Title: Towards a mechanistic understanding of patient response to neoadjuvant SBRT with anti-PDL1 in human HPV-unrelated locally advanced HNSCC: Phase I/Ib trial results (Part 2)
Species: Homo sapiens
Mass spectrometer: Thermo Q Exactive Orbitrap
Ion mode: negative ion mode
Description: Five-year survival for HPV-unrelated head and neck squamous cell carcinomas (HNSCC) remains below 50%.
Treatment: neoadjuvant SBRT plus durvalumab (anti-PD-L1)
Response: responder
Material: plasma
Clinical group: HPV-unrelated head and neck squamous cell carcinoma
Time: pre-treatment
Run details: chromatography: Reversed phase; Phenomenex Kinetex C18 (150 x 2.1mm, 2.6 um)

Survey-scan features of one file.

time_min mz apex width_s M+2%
3.79 381.155 6.2e4 5 -
3.79 252.100 6.1e4 2 -
3.79 94.040 5.9e4 3 -
3.79 229.144 5.9e4 3 -
3.79 165.077 5.8e4 3 -
3.79 149.082 5.8e4 3 -
3.79 237.089 5.8e4 2 -
3.79 184.062 5.7e4 3 -
3.79 160.062 5.3e4 3 -
3.79 239.105 5.2e4 2 -
3.79 188.971 5.0e4 2 -
3.79 315.181 4.7e4 1 -
3.79 80.024 4.6e4 3 -
3.79 187.009 4.6e4 2 -
3.79 145.086 4.6e4 4 -
3.79 201.077 4.3e4 5 -
3.79 266.116 4.0e4 2 -
3.79 204.088 4.0e4 3 -
3.79 93.044 4.0e4 3 -
3.79 161.046 3.8e4 3 -
3.79 214.073 3.7e4 2 -
3.79 176.093 3.7e4 2 -
3.79 299.803 3.6e4 3 -
3.79 251.105 3.2e4 2 -
3.79 268.132 3.2e4 2 -
3.79 231.123 3.2e4 5 -
3.79 245.139 3.0e4 5 -
3.79 241.120 2.9e4 1 -
3.79 169.086 2.8e4 5 -
3.79 217.084 2.8e4 3 -
3.79 180.077 2.6e4 6 -
3.79 202.109 2.6e4 3 -
3.79 192.077 2.5e4 3 -
3.79 183.102 2.4e4 4 -
3.79 254.116 2.3e4 4 -
3.79 193.072 2.3e4 3 -
3.79 241.217 2.1e4 6 -
3.79 110.071 2.0e4 7 -
3.79 413.145 1.8e4 2 -
3.79 242.176 2.0e5 2 -
3.79 171.067 1.9e5 3 -
3.79 157.051 1.8e5 3 -
3.79 146.071 1.5e5 3 -
3.79 144.056 1.2e5 3 -
3.79 243.160 1.1e5 2 -
3.79 173.117 1.1e5 4 -
3.79 174.078 7.1e4 3 -
3.79 162.066 7.0e4 3 -
3.79 177.077 6.8e4 3 -
3.79 119.060 6.5e4 25 -
3.79 212.094 6.5e4 2 -
3.79 189.077 6.0e4 3 -
3.79 183.067 5.2e4 3 -
3.79 185.117 5.2e4 3 -
3.79 156.056 5.1e4 3 -
3.79 158.071 5.0e4 3 -
3.79 210.078 4.8e4 3 -
3.79 203.092 4.4e4 5 -
3.79 214.109 4.2e4 2 -
3.79 216.088 4.0e4 3 -
3.79 175.098 3.8e4 3 -
3.79 199.073 3.6e4 3 -
3.79 191.093 3.6e4 4 -
3.79 269.176 3.4e4 2 -
3.79 199.097 3.0e4 3 -
3.79 259.155 2.9e4 3 -
3.79 224.094 2.9e4 2 -
3.79 257.176 2.9e4 4 -
3.79 88.039 2.8e4 5 -
3.79 199.133 2.7e4 2 -
3.79 164.082 2.7e4 5 -
3.79 156.000 2.7e4 9 -
3.79 189.112 2.6e4 5 -
3.79 145.031 2.5e4 6 -
3.79 226.109 2.5e4 2 -
3.79 227.128 2.5e4 2 -
3.79 176.082 2.2e4 2 -
3.80 187.133 1.3e5 4 -
3.80 283.191 1.1e5 3 -
3.80 282.207 9.3e4 2 -
3.80 174.040 7.7e4 3 -
3.80 348.997 5.6e4 6 -
3.80 130.086 3.8e4 6 -
3.80 293.176 3.4e4 2 -
3.80 217.144 3.4e4 5 -
3.80 227.201 3.3e4 13 -
3.80 205.123 3.0e4 9 -
3.80 351.997 2.8e4 5 -
3.80 271.192 2.3e4 4 -
3.80 131.016 2.0e4 3 -
3.80 287.186 1.6e4 4 -
3.81 215.009 9.4e4 21 -
3.81 203.128 2.8e4 5 -
3.81 112.936 2.4e4 4 -
3.81 158.892 1.3e5 2 -
3.81 154.946 1.2e5 6 -
3.81 201.149 6.4e4 4 -
3.81 156.996 6.1e4 4 -
3.81 540.331 5.7e4 4 -
3.81 204.903 4.4e4 20 -
3.81 569.365 4.3e4 5 -
3.81 526.315 4.2e4 5 -
3.81 164.888 4.2e4 4 -
3.81 215.165 4.1e4 5 -
3.81 229.180 3.6e4 3 -
3.81 98.954 3.5e4 4 -
3.81 99.007 3.3e4 31 -
3.81 173.956 2.8e4 40 -
3.81 227.165 2.6e4 3 -
3.81 118.941 2.1e4 3 -
3.81 161.889 1.9e4 4 -
3.81 310.283 1.4e4 2 -
3.82 176.948 1.9e5 5 -
3.82 347.003 1.4e5 10 -
3.82 76.969 1.4e5 16 -
3.82 236.916 1.3e5 4 -
3.82 299.099 9.1e4 12 -
3.82 196.885 5.3e4 4 -
3.82 172.997 5.0e4 4 -
3.82 376.226 3.8e4 4 -
3.82 290.903 3.2e4 3 -
3.82 433.236 3.1e4 6 -
3.82 245.175 2.3e4 5 -
3.82 292.900 2.2e4 4 -
3.82 162.887 2.1e4 4 -
3.82 237.915 2.1e4 3 -
3.82 270.812 2.1e4 6 -
3.82 273.207 1.9e4 5 -
3.82 221.066 1.8e4 10 -
3.82 97.974 1.8e4 2 -
3.82 163.889 1.5e4 2 -
3.82 200.903 1.5e4 10 -
3.82 580.326 2.1e5 5 -
3.82 285.989 1.3e5 5 -
3.82 238.911 1.2e5 4 -
3.82 221.121 1.0e5 17 -
3.82 584.357 7.8e4 5 -
3.82 95.979 7.4e4 30 -
3.82 164.010 5.0e4 12 -
3.82 231.160 4.8e4 5 -
3.82 271.228 3.5e4 6 -
3.82 964.425 3.2e4 2 -
3.82 352.856 3.2e4 5 -
3.82 158.992 2.8e4 6 -
3.82 240.076 2.7e4 12 -
3.82 239.911 2.6e4 3 -
3.82 93.000 2.5e4 3 -
3.82 243.196 2.4e4 4 -
3.82 307.958 2.3e4 9 -
3.82 818.554 2.3e4 5 -
3.82 269.212 2.2e4 6 -
3.82 203.904 1.9e4 7 -
3.82 206.905 1.9e4 6 -
3.82 259.191 1.8e4 6 -
3.83 201.904 3.2e4 8 -
3.83 202.902 2.8e4 12 -
3.84 171.138 8.8e4 7 -
3.84 234.872 7.2e4 18 -
3.84 240.907 3.9e4 5 -
3.84 604.362 3.8e4 5 -
3.84 179.944 1.6e4 2 -
3.84 345.000 1.3e4 11 -
3.84 158.892 1.9e5 3 -
3.84 178.944 1.3e5 6 -
3.84 199.896 9.9e4 4 -
3.84 278.870 7.5e4 4 -
3.84 277.874 6.6e4 4 -
3.84 147.029 4.0e4 11 -
3.84 356.848 2.4e4 2 -
3.84 306.960 2.2e4 9 -
3.84 99.970 2.1e4 4 -
3.84 174.933 1.4e4 8 -
3.84 593.479 1.4e4 3 -
3.84 135.970 1.2e4 4 -
3.85 259.819 1.0e4 8 -
3.86 138.018 2.0e4 10 -
3.86 142.943 1.0e4 4 -
3.86 200.892 1.7e5 5 -
3.86 329.030 6.7e4 15 -
3.86 239.871 4.7e4 18 -
3.86 133.013 3.7e4 12 -
3.86 590.346 2.7e4 5 -
3.86 299.958 1.6e4 13 -
3.86 66.009 1.4e4 6 -
3.86 147.019 9.5e3 2 -
3.87 116.932 1.3e5 4 -
3.87 378.241 1.3e5 6 -
3.87 240.870 1.2e5 23 -
3.87 238.870 8.4e4 18 -
3.87 237.871 7.5e4 18 -
3.87 66.016 6.7e4 21 -
3.87 196.894 5.1e4 9 -
3.87 346.993 4.8e4 25 -
3.87 173.008 4.7e4 12 -
3.87 236.870 4.5e4 18 -
3.87 161.099 4.3e4 10 -
3.87 242.872 4.3e4 23 -
3.87 143.914 3.7e4 9 -
3.87 150.888 3.7e4 5 -
3.87 129.018 3.5e4 15 -
3.87 118.898 3.3e4 5 -
3.87 201.892 2.8e4 5 -
3.87 185.154 2.7e4 8 -
3.87 171.909 2.6e4 8 -
3.87 606.341 2.2e4 5 -
3.87 346.055 2.1e4 11 -
3.87 345.002 1.4e4 4 -
3.87 152.885 1.2e4 4 -
3.87 309.856 1.2e4 8 -
3.87 120.895 1.2e4 12 -
3.87 100.966 1.1e4 3 -
3.87 96.983 1.1e4 30 -
3.87 181.013 1.1e4 7 -
3.87 118.997 1.0e4 3 -
3.88 299.044 2.9e4 10 -
3.88 222.124 8.7e3 2 -
3.88 256.846 1.6e4 13 -
3.88 178.883 1.0e4 5 -
3.89 273.942 1.3e4 7 -
3.89 248.973 1.1e4 7 -
3.90 78.958 1.6e5 14 -
3.90 174.946 3.9e4 32 -
3.90 200.949 3.0e4 11 -
3.90 202.928 1.9e4 9 -
3.90 161.912 1.8e4 11 -
3.90 176.935 1.7e4 11 -
3.90 310.855 1.6e4 7 -
3.90 98.965 1.4e4 12 -
3.90 138.889 5.9e4 13 -
3.90 207.105 2.6e4 16 -
3.91 111.007 9.2e4 13 -
3.92 184.954 5.2e4 9 -
3.92 193.023 4.6e4 12 -
3.92 199.170 3.2e4 12 -
3.92 140.964 1.1e4 6 -
3.92 69.016 7.9e3 2 -
3.93 290.945 3.7e4 9 -
3.93 292.837 2.3e4 8 -
3.93 162.019 1.4e4 20 -
3.93 199.850 1.0e4 4 -
3.93 183.102 9.5e3 5 -
3.94 272.883 7.8e4 16 -
3.94 218.852 2.1e4 11 -
3.94 316.779 1.1e4 5 -
3.94 158.949 1.1e4 13 -
3.94 123.007 7.2e3 3 -
3.94 632.172 2.4e4 8 -
3.94 236.817 9.9e3 3 -
3.94 177.902 8.7e3 6 -
3.95 152.034 8.0e3 2 -
3.96 295.831 6.8e4 7 -
3.96 244.939 5.1e4 10 -
3.96 214.859 3.6e4 10 -
3.96 115.029 2.7e4 28 -
3.96 296.828 2.3e4 7 -
3.96 234.819 2.2e4 9 -
3.96 100.924 9.6e3 4 -
3.96 200.858 8.8e3 3 -
3.96 372.808 8.3e3 4 -
3.96 114.055 8.3e3 11 -
3.96 222.124 8.0e3 8 -
3.96 210.930 7.8e3 5 -
3.96 110.969 7.1e3 4 -
3.97 217.853 8.3e4 9 -
3.97 273.883 2.0e4 9 -
3.97 339.796 1.6e4 9 -
3.97 175.071 1.2e4 17 -
3.97 306.857 1.0e4 8 -
3.97 125.899 9.0e3 5 -
3.97 142.978 8.7e3 6 -
3.97 96.976 4.4e4 27 -
3.98 97.028 9.6e3 8 -
3.98 144.110 9.3e3 3 -
3.98 130.050 9.2e3 7 -
3.98 149.060 9.1e3 7 -
3.98 149.071 8.8e3 2 -
3.99 156.959 2.1e4 9 -
3.99 170.071 8.0e3 3 -
4.00 348.001 1.6e5 24 -
4.00 192.910 5.9e4 16 -
4.00 340.796 3.3e4 11 -
4.00 426.022 2.8e4 32 -
4.00 338.795 2.3e4 8 -
4.00 505.988 2.1e4 30 -
4.00 334.797 2.0e4 9 -
4.00 336.795 1.2e4 9 -
4.00 94.970 9.3e3 6 -
4.00 173.995 9.0e3 6 -
4.00 248.978 8.8e3 8 -
4.01 195.905 1.7e5 17 -
4.01 337.796 2.4e4 9 -
4.01 158.054 1.3e4 8 -
4.01 291.083 1.0e4 8 -
4.01 184.985 9.7e3 4 -
4.01 342.798 1.2e4 8 -
4.01 216.013 1.1e4 2 -
4.02 93.021 8.6e3 8 -
4.02 134.058 6.9e3 5 -
4.04 105.044 2.0e5 30 -
4.05 108.038 1.1e4 10 -
4.05 197.082 9.3e3 7 -
4.06 129.018 1.9e4 12 -
4.06 180.077 1.9e4 16 -
4.06 119.043 1.6e4 21 -
4.06 210.925 1.5e4 28 -
4.06 80.010 1.9e4 2 -
4.06 118.950 1.9e4 15 -
4.06 174.886 1.7e4 16 -
4.06 131.043 1.7e4 12 -
4.06 169.051 1.6e4 15 -
4.06 123.066 1.3e4 13 -
4.06 140.001 9.9e3 10 -
4.06 128.070 8.9e3 2 -
4.06 173.496 7.2e3 5 -
4.08 154.927 1.6e4 24 -
4.08 146.054 1.6e4 14 -
4.08 246.981 1.2e4 5 -
4.08 141.984 9.4e3 8 -
4.08 243.099 8.4e3 6 -
4.08 99.005 1.4e5 19 -
4.08 135.055 5.3e4 19 -
4.08 189.077 5.1e4 12 -
4.08 190.954 4.9e4 7 -
4.08 162.959 4.6e4 8 -
4.08 232.965 3.0e4 8 -
4.08 202.073 2.7e4 13 -
4.08 181.008 2.6e4 10 -
4.08 178.972 2.5e4 10 -
4.08 193.072 2.4e4 17 -
4.08 180.925 2.0e4 8 -
4.08 153.066 1.8e4 15 -
4.08 176.082 1.7e4 12 -
4.08 369.982 1.7e4 11 -
4.08 198.965 1.5e4 10 -
4.08 155.035 1.2e4 13 -
4.08 230.104 1.2e4 11 -
4.08 207.088 1.2e4 14 -
4.08 219.088 1.2e4 19 -
4.08 244.874 9.8e3 2 -
4.08 160.934 9.3e3 6 -
4.08 142.948 9.0e3 7 -
4.08 231.123 8.2e3 7 -
4.08 169.011 7.7e3 3 -
4.09 118.040 2.0e5 26 -
4.09 134.035 1.9e5 22 -
4.09 148.050 1.8e5 16 -
4.09 131.035 1.3e5 14 -
4.09 163.061 1.2e5 13 -
4.09 176.983 8.4e4 14 -
4.09 175.062 6.8e4 16 -
4.09 162.066 6.8e4 16 -
4.09 133.039 6.7e4 16 -
4.09 213.001 5.4e4 12 -
4.09 218.949 4.9e4 7 -
4.09 156.920 4.7e4 24 -
4.09 177.077 4.6e4 13 -
4.09 110.043 3.8e4 20 -
4.09 187.062 3.7e4 14 -
4.09 116.971 3.2e4 13 -
4.09 174.066 3.0e4 12 -
4.09 190.073 3.0e4 11 -
4.09 206.897 2.8e4 8 -
4.09 178.902 2.2e4 9 -
4.09 254.961 2.2e4 14 -
4.09 192.077 2.1e4 14 -
4.09 214.073 2.0e4 12 -
4.09 194.988 1.9e4 9 -
4.09 147.055 1.8e4 19 -
4.09 204.088 1.8e4 14 -
4.09 143.035 1.8e4 25 -
4.09 228.931 1.7e4 6 -
4.09 158.035 1.5e4 22 -
4.09 280.989 1.5e4 8 -
4.09 178.962 1.5e4 10 -
4.09 210.078 1.5e4 14 -
4.09 228.088 1.4e4 12 -
4.09 434.724 1.4e4 23 -
4.09 176.057 1.3e4 11 -
4.09 190.887 1.3e4 26 -
4.09 152.082 1.3e4 21 -
4.09 182.988 1.2e4 6 -
4.09 209.004 1.2e4 7 -
4.09 208.920 1.2e4 8 -
4.09 295.004 1.2e4 10 -
4.09 199.062 1.1e4 17 -
4.09 217.072 1.1e4 21 -
4.09 162.077 1.1e4 13 -
4.09 151.069 1.1e4 13 -
4.09 181.072 1.1e4 16 -
4.09 200.057 1.1e4 14 -
4.09 196.062 1.1e4 12 -
4.09 218.963 1.1e4 14 -
4.09 111.038 1.0e4 18 -
4.09 103.029 1.0e4 20 -
4.09 220.083 9.9e3 7 -
4.09 171.076 9.3e3 8 -
4.09 160.070 9.2e3 5 -
4.09 402.994 8.8e3 22 -
4.09 156.964 8.8e3 6 -
4.09 149.071 8.6e3 5 -
